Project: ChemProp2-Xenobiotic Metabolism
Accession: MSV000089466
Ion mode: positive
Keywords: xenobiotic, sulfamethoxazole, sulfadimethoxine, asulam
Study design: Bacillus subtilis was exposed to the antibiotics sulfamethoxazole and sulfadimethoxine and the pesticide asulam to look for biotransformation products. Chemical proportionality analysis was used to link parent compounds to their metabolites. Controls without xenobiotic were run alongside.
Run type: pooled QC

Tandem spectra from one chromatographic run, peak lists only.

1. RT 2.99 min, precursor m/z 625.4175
m/z = 74.0970 75.1002 147.1855 183.1622 185.1593
INTENSITY = 1000 32 89 250 377

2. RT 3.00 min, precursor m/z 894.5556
m/z = 74.0971 147.1857 183.1624 184.1663 185.1593 292.2280 294.2246 401.2939 403.2912 405.2879
INTENSITY = 863 166 1000 25 323 51 44 155 224 45

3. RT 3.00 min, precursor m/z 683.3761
m/z = 74.0971 96.0784 132.0552 134.0521 183.1617 185.1594 205.1431 207.1410 220.2731 243.1167 245.1143 352.1852 354.1808 494.2281
INTENSITY = 988 184 1000 955 178 121 97 93 267 162 76 90 89 72

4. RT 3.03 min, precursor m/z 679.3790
m/z = 74.0971 96.0789 132.0552 134.0520 147.1862 183.1623 185.1593 205.1447 207.1417 241.1211 243.1188 303.3412 350.1867 352.1828
INTENSITY = 658 92 1000 193 49 260 67 146 30 150 57 47 68 78

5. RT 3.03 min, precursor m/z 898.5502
m/z = 74.0971 75.1004 147.1859 183.1624 184.1667 185.1591 186.1625 294.2246 303.3247 401.2918 403.2903 404.2941 405.2890 407.2848
INTENSITY = 1000 33 173 774 54 707 30 36 27 37 193 29 213 40

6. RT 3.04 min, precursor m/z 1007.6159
m/z = 74.0970 136.9852 147.1859 163.1625 183.1625 184.1648 185.1593 220.2312 292.2280 401.2935 403.2907 405.2880 441.3555
INTENSITY = 858 53 163 48 1000 67 749 168 71 130 365 240 47

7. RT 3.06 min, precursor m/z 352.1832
m/z = 57.0831 74.0971 96.0787 132.0549 134.0518 310.8187
INTENSITY = 42 1000 126 343 188 44

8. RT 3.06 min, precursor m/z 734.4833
m/z = 74.0970 75.1001 147.1857 183.1623 184.1661 185.1593 294.2248 405.2887
INTENSITY = 1000 29 130 504 33 490 30 23

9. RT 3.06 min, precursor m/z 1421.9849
m/z = 125.9861 245.9368 247.9323 250.9125 321.9262 327.9790 337.9977 343.4088 1289.9459 1421.9785
INTENSITY = 38 107 253 60 50 48 42 39 53 1000

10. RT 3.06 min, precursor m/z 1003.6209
m/z = 74.0970 147.1856 183.1622 184.1649 185.1593 292.2272 294.2249 303.3186 401.2940 403.2915 405.2893
INTENSITY = 690 160 1000 27 291 57 49 20 292 322 44

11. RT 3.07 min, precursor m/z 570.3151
m/z = 74.0971 96.0789 100.0375 126.1696 132.0552 134.0524 147.1866 183.1619 185.1606 205.1440 223.9766 241.1211 243.1167 380.1148
INTENSITY = 797 138 24 23 1000 232 26 106 24 111 40 77 40 22

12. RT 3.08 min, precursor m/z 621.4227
m/z = 74.0970 147.1856 183.1623 185.1593
INTENSITY = 1000 94 515 122
